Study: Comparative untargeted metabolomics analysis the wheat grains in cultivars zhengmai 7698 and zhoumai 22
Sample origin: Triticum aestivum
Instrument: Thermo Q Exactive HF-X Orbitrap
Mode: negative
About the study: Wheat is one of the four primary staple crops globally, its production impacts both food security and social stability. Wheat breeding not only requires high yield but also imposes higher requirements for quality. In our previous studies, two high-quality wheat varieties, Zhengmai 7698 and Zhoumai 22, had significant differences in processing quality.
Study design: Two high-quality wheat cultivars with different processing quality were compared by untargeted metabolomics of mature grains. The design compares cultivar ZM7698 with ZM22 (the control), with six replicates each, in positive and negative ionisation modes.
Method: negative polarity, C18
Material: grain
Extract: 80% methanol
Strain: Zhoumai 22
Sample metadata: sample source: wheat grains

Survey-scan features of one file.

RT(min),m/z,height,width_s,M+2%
4.96,165.0549,3.0e6,5,-
4.96,144.9908,2.7e6,42,-
4.97,367.1247,6.5e6,5,11
4.97,282.9897,3.5e6,5,-
4.97,225.0879,2.8e6,5,-
4.97,327.1120,2.4e6,6,-
4.97,337.1143,1.3e6,8,-
4.98,331.1036,4.5e6,5,-
4.98,317.0700,2.7e6,8,-
4.98,352.0888,2.2e6,5,-
4.98,245.1142,1.9e6,5,-
5.00,351.1305,1.3e6,15,-
5.01,491.1411,4.0e6,7,-
5.01,395.0654,3.3e6,4,-
5.01,769.2415,3.2e6,8,12
5.01,294.0299,3.2e6,8,-
5.01,147.0442,1.5e6,8,-
5.01,300.0467,1.4e6,8,-
5.01,396.1270,1.4e6,5,-
5.02,161.0447,5.1e6,81,-
5.02,329.0881,3.7e6,5,-
5.02,521.1515,3.2e6,5,-
5.02,494.1413,2.7e6,5,-
5.02,389.1218,2.3e6,5,-
5.02,431.1558,2.0e6,5,-
5.02,326.1247,1.3e6,7,-
5.03,300.1103,7.9e6,5,-
5.03,343.1159,7.0e6,5,-
5.03,365.0980,2.0e6,5,-
5.03,322.0924,1.6e6,5,-
5.03,419.1684,1.3e6,5,-
5.03,120.9954,1.3e6,8,-
5.04,385.0826,5.8e6,4,-
5.04,407.0646,1.7e6,5,-
5.05,196.0611,3.9e6,10,-
5.05,441.1617,2.4e6,13,-
5.05,479.1774,1.4e6,6,-
5.06,448.1438,4.8e6,5,-
5.06,382.1006,4.7e6,5,-
5.06,357.0896,1.9e6,5,-
5.06,629.1704,1.7e6,5,-
5.06,139.0027,1.4e6,11,-
5.07,459.1965,3.5e6,4,-
5.07,403.1249,2.8e6,7,-
5.07,276.0621,2.4e6,8,-
5.07,240.0852,2.2e6,8,-
5.07,302.0560,1.7e6,8,-
5.07,169.0086,1.7e6,8,-
5.07,335.0773,1.6e6,11,-
5.07,308.0727,1.5e6,7,-
5.07,437.2145,1.4e6,4,-
5.08,146.0813,8.9e6,8,-
5.08,666.1899,6.7e6,8,8
5.08,472.1456,4.4e6,4,-
5.08,523.2928,3.1e6,5,-
5.08,354.0783,2.8e6,8,-
5.08,398.1092,1.7e6,5,-
5.09,153.0186,6.4e6,11,-
5.09,359.0656,5.5e6,8,-
5.10,184.0609,5.3e6,7,-
5.10,366.1056,4.3e6,4,-
5.10,347.0963,3.5e6,7,-
5.10,212.0561,2.1e6,13,-
5.10,681.2259,1.8e6,6,-
5.10,109.0283,1.6e6,10,-
5.11,381.1406,8.4e6,7,-
5.11,373.1148,3.2e6,16,-
5.11,493.0640,3.0e6,4,-
5.11,535.1669,2.5e6,5,-
5.11,449.1286,1.4e6,6,-
5.12,146.0238,9.9e6,7,-
5.12,274.0335,4.3e6,5,-
5.12,353.0991,4.0e6,5,-
5.12,134.0601,4.0e6,7,-
5.12,197.0451,3.5e6,10,-
5.12,189.0763,2.8e6,22,-
5.12,202.1081,1.8e6,7,-
5.12,139.0027,1.6e6,12,-
5.12,637.1994,1.6e6,6,-
5.12,150.0314,1.6e6,5,-
5.12,162.0552,1.3e6,9,-
5.12,169.0499,1.3e6,17,-
5.13,144.0445,8.6e6,7,-
5.13,211.0609,5.0e6,7,-
5.13,233.1029,4.9e6,10,-
5.13,651.2153,3.7e6,12,-
5.13,381.2145,3.3e6,5,-
5.13,279.1350,1.7e6,5,-
5.13,296.0154,1.6e6,5,-
5.13,483.1538,1.3e6,11,-
5.14,537.3087,9.5e6,5,-
5.14,289.1308,3.4e6,4,-
5.14,379.1612,2.8e6,15,-
5.14,248.9604,2.2e6,24,-
5.14,291.1464,2.1e6,5,-
5.14,258.0984,1.9e6,8,-
5.14,490.1575,1.5e6,8,-
5.14,289.0721,1.5e6,5,-
5.14,217.1190,1.4e6,9,-
5.15,311.0808,5.9e6,7,-
5.15,379.1251,5.2e6,9,-
5.15,621.2040,3.9e6,9,-
5.15,232.0825,3.8e6,7,-
5.15,409.0768,2.8e6,9,-
5.15,187.0606,2.3e6,21,-
5.15,716.3233,1.7e6,6,-
5.15,254.0650,1.6e6,8,-
5.15,119.0491,1.4e6,16,-
5.15,543.1505,1.4e6,5,-
5.15,195.0297,1.3e6,8,-
5.16,488.1412,8.3e6,5,-
5.16,241.0717,7.1e6,6,-
5.16,507.1721,4.1e6,6,-
5.16,289.1197,2.3e6,10,-
5.16,307.1303,2.2e6,7,-
5.16,323.0985,2.1e6,10,-
5.16,487.1461,1.7e6,13,-
5.17,134.0237,6.1e6,5,-
5.17,474.1195,3.9e6,5,-
5.17,319.1411,2.9e6,5,-
5.17,321.1565,2.8e6,8,-
5.17,526.1181,2.1e6,4,-
5.17,640.1119,1.9e6,4,-
5.17,361.1142,1.4e6,8,-
5.17,411.1513,1.3e6,8,-
5.18,134.0462,2.7e6,6,-
5.18,352.1041,1.5e6,14,-
5.19,801.2469,3.3e6,7,-
5.19,725.1940,2.7e6,12,-
5.19,423.0915,2.1e6,9,-
5.19,136.0394,1.8e6,9,-
5.19,371.1348,1.6e6,9,-
5.19,463.1824,1.5e6,11,-
5.20,360.0935,9.3e6,5,-
5.20,227.1399,4.9e6,8,-
5.20,472.1032,3.6e6,5,-
5.20,187.1082,3.5e6,7,-
5.20,597.2197,3.5e6,8,-
5.20,475.1456,3.3e6,8,-
5.20,283.0496,2.2e6,6,-
5.20,451.0862,2.0e6,7,-
5.20,149.0236,1.9e6,23,-
5.20,382.0749,1.7e6,6,-
5.20,201.1240,1.5e6,8,-
5.21,429.1042,7.8e6,8,-
5.21,210.0404,5.3e6,5,-
5.21,457.1718,4.1e6,5,-
5.21,730.2088,2.7e6,4,-
5.21,287.0352,1.7e6,7,-
5.21,407.0451,1.5e6,8,-
5.21,463.1282,1.5e6,8,-
5.21,166.0502,1.3e6,8,-
5.21,247.1186,1.3e6,6,-
5.22,339.0575,7.7e6,8,-
5.22,351.1198,6.8e6,11,-
5.22,293.1243,4.7e6,7,-
5.22,293.0523,2.7e6,8,-
5.22,409.1360,1.5e6,5,-
5.22,565.1288,1.4e6,4,-
5.23,217.1078,7.5e6,12,-
5.23,305.1612,6.8e6,8,-
5.23,357.1195,4.8e6,7,-
5.23,285.1457,4.0e6,5,-
5.23,491.1244,3.3e6,5,-
5.23,565.1931,3.0e6,5,-
5.23,392.1498,2.6e6,4,-
5.23,557.2090,2.5e6,12,-
5.23,261.1344,2.3e6,11,-
5.23,549.2554,2.3e6,6,-
5.23,463.1455,2.2e6,14,-
5.23,459.1880,2.2e6,7,-
5.23,595.2612,2.1e6,5,-
5.23,207.0657,2.1e6,5,-
5.23,485.0921,1.9e6,6,-
5.23,263.0385,1.8e6,6,-
5.23,196.0246,1.8e6,4,-
5.23,473.1059,1.7e6,5,-
5.23,711.2618,1.5e6,6,-
5.23,209.0453,1.5e6,25,-
5.23,170.0451,1.5e6,5,-
5.23,327.1085,1.4e6,6,-
5.24,534.1467,8.7e6,5,-
5.24,261.0413,5.8e6,6,-
5.24,451.1369,5.2e6,4,-
5.24,335.1724,4.7e6,5,-
5.24,333.0405,4.1e6,8,-
5.24,130.0651,3.9e6,5,-
5.24,199.0607,3.7e6,5,-
5.24,204.0795,3.6e6,4,-
5.24,469.0964,3.6e6,6,-
5.24,176.9972,3.4e6,29,-
5.24,381.0805,3.2e6,8,-
5.24,503.1409,2.8e6,5,-
5.24,381.1770,2.7e6,12,-
5.24,159.0919,2.6e6,5,-
5.24,881.2995,2.5e6,3,-
5.24,255.0873,2.2e6,4,-
5.24,134.0363,2.2e6,14,-
5.24,665.1574,2.0e6,5,-
5.24,649.2098,2.0e6,3,-
5.24,229.1554,1.9e6,9,-
5.24,186.0555,1.8e6,5,-
5.24,723.2102,1.7e6,3,-
5.24,235.0037,1.6e6,25,-
5.24,709.2229,1.6e6,6,-
5.24,162.0313,1.5e6,10,-
5.24,626.1731,1.5e6,3,-
5.24,721.2194,1.5e6,10,-
5.24,453.1616,1.5e6,9,-
5.24,539.1651,1.4e6,3,-
5.24,394.1717,1.4e6,3,-
5.24,183.0067,1.4e6,39,-
5.24,279.0876,1.3e6,3,-
5.24,217.0130,1.3e6,11,-
5.24,249.0616,1.3e6,7,-
5.24,137.0598,1.3e6,4,-
5.25,485.1876,9.1e6,6,-
5.25,171.0113,5.7e6,5,-
5.25,695.2677,4.9e6,4,-
5.25,249.0880,4.3e6,5,-
5.25,181.0499,4.2e6,8,-
5.25,549.1825,3.8e6,5,-
5.25,551.1773,3.1e6,6,-
5.25,583.2043,2.9e6,5,-
5.25,227.1034,2.5e6,6,-
5.25,527.1541,2.3e6,4,-
5.25,157.0762,1.8e6,5,-
5.25,199.0020,1.8e6,37,-
5.25,221.0928,1.7e6,4,-
5.25,609.1465,1.7e6,10,-
5.25,166.9953,1.6e6,13,-
5.25,737.2159,1.5e6,6,-
5.25,679.2099,1.5e6,7,-
5.25,337.1506,1.4e6,8,-
5.25,297.0980,1.3e6,7,-
5.26,445.1355,8.3e6,5,-
5.26,175.0604,4.7e6,6,-
5.26,381.0950,2.4e6,5,-
5.26,463.0921,1.7e6,5,-
5.26,265.0358,1.6e6,4,-
5.26,321.1011,1.4e6,9,-
5.26,431.1213,1.3e6,8,-
5.27,423.1512,8.5e6,6,-
5.27,447.1872,6.6e6,6,-
5.27,243.0509,6.5e6,6,-
5.27,144.0656,4.8e6,5,-
5.27,116.0705,4.5e6,8,-
5.27,219.1234,3.7e6,7,-
5.27,177.0550,2.2e6,11,-
5.27,251.0925,2.0e6,5,-
5.27,158.9865,2.0e6,43,-
5.27,669.2618,1.9e6,5,-
5.27,157.0498,1.8e6,18,-
5.27,249.0193,1.8e6,22,-
5.27,499.1444,1.7e6,9,-
5.27,451.2564,1.7e6,5,-
5.27,224.0541,1.5e6,4,-
5.27,315.1452,1.4e6,6,-
5.28,137.0234,1.0e7,10,-
5.28,491.1782,8.4e6,5,-
5.28,547.1671,7.8e6,8,-
5.28,559.1673,7.7e6,5,-
5.28,585.1824,3.6e6,5,-
5.28,171.0655,1.9e6,9,-
5.28,190.0498,1.7e6,5,-
5.28,249.0404,1.5e6,6,-
5.28,524.1986,1.4e6,4,-
5.29,525.1613,6.2e6,5,-
5.29,452.2195,6.2e6,5,-
5.29,293.1005,5.9e6,5,-
5.29,449.1453,3.2e6,5,-
5.29,465.1436,2.4e6,13,-
5.29,419.1561,2.1e6,7,-
5.29,120.9896,1.8e6,51,-
5.29,451.2192,1.8e6,16,-
5.29,495.1513,1.6e6,6,-
5.29,246.0982,1.3e6,5,-
5.30,265.0717,5.0e6,9,-
5.30,789.2130,2.7e6,5,-
5.30,400.1245,2.6e6,5,-
5.30,305.0701,2.4e6,5,-
5.30,215.0921,2.3e6,13,-
5.30,301.1295,2.2e6,8,-
5.30,479.1228,1.8e6,6,-
5.30,167.0316,1.8e6,3,-
5.30,190.0543,1.8e6,5,-
5.30,333.1566,1.6e6,6,-
5.30,405.1015,1.5e6,4,-
5.30,222.9830,1.5e6,28,-
5.30,317.1250,1.4e6,6,-
5.30,163.0009,1.3e6,12,-
5.31,567.1722,7.3e6,5,-
5.31,303.1459,5.5e6,5,-
5.31,289.1658,4.1e6,11,-
5.31,449.2033,3.9e6,16,-
5.31,557.1490,3.2e6,5,-
5.31,591.2660,2.8e6,5,-
5.31,755.1795,2.3e6,4,-
5.31,182.0452,2.3e6,5,-
5.31,482.2295,1.9e6,4,-
5.31,514.1828,1.9e6,5,-
5.31,118.9914,1.8e6,19,-
5.31,123.0314,1.8e6,5,-
5.31,635.2553,1.8e6,4,-
5.31,250.0332,1.7e6,4,-
5.31,857.1999,1.3e6,3,-
5.31,433.1725,1.3e6,6,-
5.32,355.1037,6.3e6,6,-
5.32,325.0938,4.9e6,9,-
5.32,503.1787,4.1e6,6,-
5.32,477.1613,2.7e6,5,-
5.32,162.9816,2.3e6,19,-
5.32,123.0076,2.0e6,12,-
5.32,403.1254,1.9e6,5,-
5.32,909.2658,1.7e6,2,-
5.32,399.1661,1.7e6,6,-
5.32,563.3946,1.6e6,2,-
5.32,443.0991,1.4e6,4,-
5.32,549.1624,1.4e6,15,-
5.33,485.2034,6.2e6,5,12
5.33,387.1662,4.9e6,6,-
5.33,713.1732,4.1e6,5,-
5.33,699.1161,3.9e6,5,-
5.33,117.0546,3.3e6,4,-
5.33,585.1224,3.0e6,6,-
5.33,254.0646,2.7e6,5,-
5.33,495.1179,2.5e6,7,-
5.33,165.0549,2.5e6,6,-
5.33,207.1022,2.4e6,7,-
5.33,564.1643,2.4e6,6,-
5.33,621.1003,1.9e6,5,-
5.33,1149.2714,1.8e6,2,-
5.33,201.0764,1.6e6,14,-
5.33,1127.2885,1.5e6,2,-
5.33,691.1497,1.4e6,6,-
5.33,177.0914,1.3e6,5,-
5.34,232.0824,8.8e6,5,-
5.34,244.0284,4.7e6,5,-
5.34,167.0345,2.5e6,10,-
5.34,337.0909,1.9e6,7,-
5.34,232.1188,1.6e6,5,-
5.34,353.0666,1.3e6,4,-
5.34,369.1204,1.3e6,6,-
5.35,364.1614,5.8e6,5,-
5.35,435.0910,5.0e6,6,-
5.35,239.0559,4.0e6,5,-
5.35,277.1227,3.4e6,5,-
5.35,456.1803,2.7e6,6,-
5.35,135.0441,2.1e6,9,-
5.35,633.2050,2.1e6,5,-
5.35,661.1392,1.7e6,5,-
5.35,363.1203,1.6e6,4,-
5.35,225.1129,1.4e6,5,-
5.36,443.1196,8.0e6,6,-
5.36,591.1941,4.1e6,5,-
5.36,161.0811,4.1e6,5,-
5.36,395.0632,2.8e6,5,-
5.36,627.1547,2.4e6,5,-
5.36,887.2838,2.2e6,6,-
5.36,285.1345,1.8e6,11,-
5.36,697.2349,1.7e6,7,-
5.36,275.1040,1.6e6,5,-
5.37,447.0937,9.9e6,5,-
5.37,389.1820,8.1e6,8,-
5.37,253.1082,5.2e6,6,-
5.37,225.0766,3.6e6,6,-
5.37,196.9835,2.3e6,14,-
5.37,405.2391,2.2e6,5,-
5.37,300.1088,2.2e6,4,-
5.37,617.2253,1.9e6,5,-
5.37,727.2457,1.9e6,6,-
5.37,216.9928,1.9e6,14,-
5.37,481.0967,1.9e6,6,-
5.37,837.1849,1.9e6,4,-
5.37,261.0881,1.9e6,7,-
5.37,743.2776,1.7e6,6,-
5.37,707.2575,1.6e6,5,-
5.37,511.1096,1.5e6,4,-
5.37,450.1019,1.4e6,3,-
5.37,530.1528,1.4e6,3,-
5.37,402.0868,1.3e6,3,-
5.37,425.0884,1.3e6,5,-
5.38,545.1304,6.6e6,6,-
5.38,477.1042,6.6e6,5,-
5.38,857.2731,5.9e6,5,-
5.38,209.0035,5.1e6,20,-
5.38,342.1198,4.9e6,5,-
5.38,195.0657,4.9e6,7,-
5.38,148.0759,4.6e6,5,-
5.38,381.1406,4.4e6,5,-
5.38,485.1789,4.0e6,4,-
5.38,499.1072,3.9e6,5,-
5.38,556.1947,3.9e6,5,-
5.38,466.2350,3.7e6,4,-
5.38,259.1300,3.5e6,6,-
5.38,177.0190,3.2e6,4,-
5.38,539.1769,3.2e6,5,-
5.38,251.0535,2.6e6,4,-
5.38,496.2456,2.5e6,5,-
5.38,519.2083,2.4e6,6,-
